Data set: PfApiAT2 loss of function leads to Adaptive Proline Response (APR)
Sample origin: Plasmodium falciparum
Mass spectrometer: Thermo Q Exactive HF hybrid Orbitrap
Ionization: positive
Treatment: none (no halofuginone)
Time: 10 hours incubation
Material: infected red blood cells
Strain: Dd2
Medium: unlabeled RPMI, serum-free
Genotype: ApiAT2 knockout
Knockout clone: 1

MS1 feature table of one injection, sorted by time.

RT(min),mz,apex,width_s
12.21,75.100,1.1e6,4
12.24,72.081,1.3e6,3
12.24,186.214,5.2e5,6
12.24,187.218,2.6e5,3
12.26,214.079,4.1e5,49
12.27,186.232,4.2e5,12
12.28,112.112,8.4e5,2
12.28,214.100,3.7e5,54
12.29,102.128,1.7e6,4
12.29,72.081,1.2e6,2
12.29,146.159,3.8e5,12
12.31,102.128,1.9e6,5
12.31,118.086,1.2e6,7
12.31,158.154,3.3e5,83
12.31,112.112,8.9e5,2
12.31,187.219,2.6e5,3
12.32,163.132,1.8e6,2
12.33,75.100,1.1e6,7
12.34,124.087,4.1e5,9
12.35,72.081,1.3e6,2
12.35,118.086,1.2e6,3
12.35,163.133,1.9e6,37
12.35,186.213,5.0e5,7
12.36,72.081,1.1e6,2
12.39,75.100,1.1e6,5
12.39,146.159,4.2e5,10
12.40,102.128,1.6e6,1
12.41,72.081,1.1e6,2
12.41,146.159,3.3e5,11
12.42,112.112,8.6e5,3
12.43,118.086,1.2e6,13
12.44,124.087,3.9e5,7
12.44,187.219,2.8e5,5
12.45,102.128,1.7e6,6
12.46,72.081,1.3e6,2
12.47,112.112,9.5e5,3
12.47,186.213,5.6e5,10
12.48,186.213,5.7e5,13
12.49,118.065,7.0e5,7
12.50,112.112,8.5e5,2
12.51,72.081,1.2e6,5
12.51,75.100,1.1e6,5
12.51,112.112,8.8e5,6
12.55,102.128,1.7e6,8
12.55,72.081,1.1e6,3
12.55,187.218,2.7e5,6
12.56,75.100,9.7e5,1
12.56,146.159,3.0e5,13
12.59,75.100,1.0e6,3
12.61,72.081,1.1e6,2
12.61,118.065,6.3e5,6
12.61,186.213,5.7e5,7
12.63,118.086,1.1e6,3
12.64,129.139,3.7e6,3
12.65,146.160,2.9e5,12
12.66,118.086,1.0e6,5
12.66,102.128,1.5e6,2
12.66,72.081,1.1e6,6
12.66,147.162,4.8e5,77
12.67,112.112,8.0e5,2
12.67,187.218,2.6e5,3
12.69,102.128,1.6e6,3
12.70,112.112,7.9e5,2
12.73,102.128,1.5e6,3
12.73,112.112,7.4e5,3
12.74,72.081,1.0e6,3
12.74,129.139,3.4e6,2
12.75,124.087,3.5e5,13
12.77,118.065,6.8e5,48
12.77,760.422,5.2e5,5
12.77,187.218,3.1e5,2
12.77,684.680,2.7e5,2
12.77,186.213,5.9e5,11
12.77,760.310,3.6e5,5
12.77,760.756,3.2e5,3
12.77,146.159,3.0e5,14
12.78,760.533,6.2e5,3
12.79,760.644,5.0e5,2
12.80,72.081,1.1e6,3
12.80,112.112,7.0e5,2
12.80,760.199,3.0e5,1
12.81,129.139,3.1e6,1
12.82,760.756,3.2e5,1
12.86,102.128,1.5e6,7
12.86,75.100,9.5e5,2
12.87,72.081,1.1e6,4
12.88,186.214,5.2e5,10
12.88,146.159,2.8e5,11
12.89,129.139,3.4e6,4
12.89,112.112,7.8e5,5
12.89,187.219,2.6e5,1
12.92,72.081,9.7e5,1
12.92,112.112,7.4e5,2
12.93,72.081,1.0e6,1
12.93,129.139,3.7e6,2
12.94,72.081,1.3e6,2
12.94,112.112,7.8e5,4
12.94,146.171,3.0e5,68
12.95,124.087,3.5e5,7
12.95,186.213,5.2e5,7
12.95,146.159,2.8e5,9
12.96,146.159,2.6e5,10
12.96,214.079,4.2e5,72
12.97,186.213,5.4e5,6
12.98,75.100,8.8e5,1
13.00,129.139,3.4e6,1
13.01,75.100,9.8e5,3
13.01,187.219,2.6e5,3
13.02,112.112,7.0e5,2
13.04,75.100,8.9e5,1
13.04,129.139,3.1e6,2
13.04,118.086,1.1e6,7
13.05,102.128,1.6e6,9
13.06,72.081,9.8e5,3
13.07,186.213,5.8e5,11
13.07,187.219,2.6e5,7
13.08,129.139,3.4e6,2
13.09,214.100,3.9e5,65
13.11,146.159,2.6e5,15
13.11,129.139,3.4e6,4
13.11,124.087,3.2e5,10
13.13,72.081,9.6e5,3
13.14,118.086,1.0e6,6
13.15,187.219,2.5e5,3
13.17,102.128,1.5e6,3
13.17,186.213,5.3e5,4
13.18,129.139,3.2e6,2
13.19,83.060,2.8e5,29
13.19,100.112,2.5e5,19
13.19,102.128,1.7e6,4
13.19,203.223,1.6e6,81
13.19,72.081,1.1e6,5
13.19,141.958,7.2e5,101
13.19,186.213,5.5e5,7
13.19,158.154,3.6e5,74
13.20,129.139,3.4e6,6
13.21,187.219,2.8e5,3
13.25,118.086,1.1e6,2
13.25,124.087,3.2e5,7
13.26,112.112,7.1e5,1
13.27,72.081,9.3e5,4
13.28,102.128,1.5e6,1
13.29,187.219,3.1e5,4
13.29,72.081,8.8e5,1
13.29,186.213,6.0e5,8
13.30,118.086,1.1e6,7
13.31,112.112,7.1e5,3
13.32,129.139,3.2e6,2
13.32,187.218,2.7e5,3
13.33,280.187,6.0e5,9
13.34,279.685,1.7e6,9
13.35,72.081,9.6e5,3
13.35,124.087,3.5e5,4
13.36,129.139,3.0e6,2
13.36,112.112,5.8e5,2
13.36,296.045,2.7e5,64
13.37,141.958,6.9e5,7
13.38,75.100,9.8e5,3
13.39,186.228,4.8e5,34
13.43,129.139,3.6e6,4
13.43,163.133,2.3e6,183
13.43,102.128,1.6e6,2
13.43,125.986,1.4e6,194
13.43,118.086,1.1e6,5
13.43,72.081,1.1e6,5
13.43,182.985,7.5e5,92
13.43,131.162,6.9e5,143
13.43,112.112,6.6e5,6
13.43,118.065,6.3e5,1
13.43,149.023,4.3e5,90
13.43,187.218,3.4e5,2
13.43,124.087,3.1e5,13
13.43,146.159,2.6e5,9
13.46,102.128,1.5e6,3
13.46,72.081,8.4e5,2
13.48,118.065,6.1e5,5
13.48,118.086,9.7e5,2
13.48,72.081,8.6e5,3
13.49,187.218,3.0e5,2
13.50,112.112,6.0e5,2
13.50,129.139,2.8e6,4
13.50,102.128,1.5e6,5
13.51,118.086,1.1e6,8
13.54,187.219,3.2e5,2
13.56,112.112,6.4e5,6
13.58,186.214,5.8e5,10
13.58,187.219,2.8e5,2
13.60,102.128,1.5e6,4
13.61,187.218,2.6e5,2
13.62,72.081,9.5e5,13
13.65,102.128,1.5e6,3
13.65,141.958,7.4e5,23
13.65,118.065,6.7e5,19
13.65,112.112,6.4e5,7
13.66,214.079,4.2e5,28
13.67,102.128,1.4e6,1
13.69,129.139,2.4e6,2
13.69,102.128,1.4e6,2
13.72,217.088,3.0e5,171
13.76,118.086,1.1e6,10
13.77,72.081,7.6e5,3
13.78,129.139,3.3e6,5
13.78,75.100,9.0e5,1
13.78,112.112,7.0e5,2
13.78,188.228,6.9e5,335
13.78,186.213,6.6e5,21
13.78,186.214,5.7e5,11
13.78,124.087,3.5e5,11
13.78,187.219,3.4e5,2
13.80,102.128,1.3e6,1
13.80,118.086,1.0e6,1
13.82,187.219,2.7e5,2
13.83,102.128,1.5e6,3
13.83,75.100,9.8e5,5
13.83,186.230,6.2e5,159
13.85,112.112,5.8e5,5
13.86,118.086,9.7e5,13
13.86,187.219,2.9e5,2
13.88,112.112,4.6e5,7
13.89,72.081,7.0e5,2
13.89,124.087,3.0e5,5
13.89,187.218,2.6e5,2
13.90,102.128,1.4e6,4
13.93,75.100,9.0e5,9
13.94,129.139,1.9e6,2
13.94,118.065,6.4e5,35
13.95,102.128,1.4e6,11
13.95,186.213,4.6e5,5
13.97,798.366,2.7e5,2
14.02,130.159,3.5e6,10
14.02,757.149,4.6e5,1
14.02,798.105,2.9e5,2
14.03,796.893,5.0e5,2
14.05,721.383,4.9e5,1
14.06,757.449,7.7e5,1
14.06,757.000,3.5e5,2
14.07,796.893,5.4e5,3
14.07,759.448,3.2e5,2
14.07,689.590,2.6e5,3
14.07,721.477,5.6e5,1
14.07,758.548,3.9e5,3
14.07,720.426,3.4e5,2
14.08,798.208,3.8e5,3
14.08,797.367,3.1e5,4
14.09,798.314,3.1e5,2
14.10,688.500,5.4e5,3
14.10,658.523,3.0e5,2
14.11,757.499,7.5e5,10
14.11,796.841,5.1e5,3
14.11,688.682,4.2e5,3
14.11,757.348,1.1e6,12
14.11,758.298,4.3e5,2
14.11,798.575,2.7e5,2
14.12,797.051,1.2e6,10
14.12,757.448,1.0e6,3
14.12,797.367,5.0e5,4
14.12,796.212,2.8e5,1
14.12,722.189,2.7e5,2
14.12,797.262,7.1e5,7
14.12,757.099,6.5e5,3
14.12,658.698,3.1e5,5
14.12,758.249,2.8e5,3
14.13,797.156,1.1e6,9
14.13,721.047,5.3e5,3
14.13,798.891,2.8e5,3
14.14,794.050,3.1e5,2
14.14,722.525,2.5e5,4
14.14,757.048,5.5e5,1
14.14,798.262,3.9e5,2
14.14,759.546,3.1e5,1
14.15,688.637,5.1e5,2
14.15,688.681,4.6e5,1
14.15,722.429,4.3e5,1
14.15,798.419,2.6e5,5
14.15,721.237,1.0e6,6
14.15,797.209,9.4e5,12
14.15,721.333,7.9e5,11
14.15,797.472,3.4e5,3
14.15,759.347,3.1e5,3
14.15,796.998,1.4e6,2
14.15,796.258,3.4e5,2
14.15,756.998,3.2e5,2
14.15,757.700,2.8e5,2
14.16,688.592,7.8e5,3
14.16,798.368,3.6e5,2
14.16,798.469,3.4e5,2
14.16,721.526,3.4e5,1
14.16,756.647,2.7e5,2
14.16,796.105,2.5e5,1
14.16,757.398,1.1e6,3
14.16,721.190,8.8e5,3
14.16,757.549,4.7e5,10
14.16,757.599,4.0e5,6
14.16,797.421,3.9e5,5
14.16,798.155,3.7e5,3
14.17,721.285,7.6e5,4
14.17,721.429,6.0e5,6
14.17,796.892,5.8e5,3
14.17,758.348,5.1e5,2
14.17,688.546,4.3e5,3
14.17,758.247,3.7e5,4
14.17,688.317,2.8e5,1
14.17,759.496,2.6e5,1
14.17,757.148,9.3e5,5
14.17,757.198,8.9e5,8
14.17,721.380,8.6e5,2
14.17,797.315,8.2e5,2
14.17,688.638,5.1e5,1
14.17,688.409,4.4e5,5
14.17,688.726,3.8e5,3
14.17,759.398,2.7e5,1
14.18,757.248,1.1e6,12
14.18,721.142,7.4e5,3
14.18,758.495,4.1e5,1
14.18,799.313,2.9e5,4
14.19,759.597,3.0e5,2
14.19,721.477,4.7e5,4
14.19,658.609,2.7e5,2
14.20,757.298,1.1e6,9
14.20,722.236,3.4e5,4
14.20,756.948,2.6e5,3
14.20,797.104,1.4e6,8
14.20,796.945,9.0e5,6
14.20,721.047,4.7e5,1
14.20,722.282,3.8e5,2
14.20,758.447,3.7e5,7
14.20,720.524,3.6e5,3
14.20,688.772,3.2e5,1
14.20,228.195,2.7e5,92
14.20,721.094,5.4e5,1
14.20,688.682,2.9e5,2
14.20,756.699,2.9e5,3
14.21,688.455,6.0e5,1
14.21,214.081,3.7e5,11
14.21,799.261,3.6e5,3
14.21,758.398,5.0e5,2
14.21,796.789,2.7e5,3
14.22,759.447,2.7e5,3
14.22,794.627,3.1e5,1
14.24,757.649,3.0e5,6
14.24,797.576,2.9e5,2
14.25,721.572,4.4e5,2
14.25,758.501,2.6e5,2
14.25,721.238,7.1e5,6
14.25,797.367,6.6e5,1
14.25,722.428,3.3e5,2
14.25,722.333,2.9e5,3
14.27,688.636,4.8e5,6
14.27,758.298,3.8e5,1
14.27,688.408,2.8e5,2
14.28,130.159,3.2e6,6
14.28,721.334,7.3e5,2
14.28,688.774,3.6e5,1
14.28,798.368,3.5e5,8
14.28,688.592,3.1e5,3
14.28,688.500,5.7e5,2
14.31,798.208,3.7e5,1
14.32,130.159,3.3e6,2
14.32,721.095,5.3e5,1
14.32,760.498,3.3e5,2
14.32,688.410,3.2e5,2
14.32,688.546,3.0e5,2
14.34,721.332,3.7e5,1
14.35,797.421,3.0e5,5
14.36,688.499,2.9e5,3
14.36,722.333,2.8e5,2
14.36,759.448,2.8e5,2
14.37,186.213,3.9e5,5
14.39,757.349,5.3e5,3
14.40,757.149,3.7e5,2
14.41,797.000,4.2e5,2
14.42,797.157,4.2e5,2
14.42,721.239,4.1e5,3
14.43,186.213,4.0e5,5
14.44,688.454,2.9e5,3
14.45,721.142,4.0e5,1
14.46,757.299,4.5e5,2
14.47,797.158,4.3e5,1
14.47,214.079,3.8e5,51
14.48,757.399,2.9e5,3
14.48,757.450,2.7e5,7
14.49,797.104,4.1e5,3
14.50,186.213,4.4e5,6
14.50,797.264,2.8e5,2
14.51,102.128,1.4e6,5
14.51,118.086,7.5e5,21
14.51,72.081,5.4e5,6
14.51,757.198,5.0e5,1
14.51,721.095,3.1e5,2
14.52,757.249,3.2e5,1
14.53,102.128,1.2e6,2
14.54,798.473,2.9e5,1
14.54,797.211,2.8e5,4
14.55,757.300,2.8e5,5
14.56,102.128,1.2e6,2
14.57,721.189,2.6e5,1
14.59,102.128,1.3e6,2
14.60,129.139,1.1e6,20
14.60,757.350,4.2e5,1
14.62,772.501,2.9e5,1
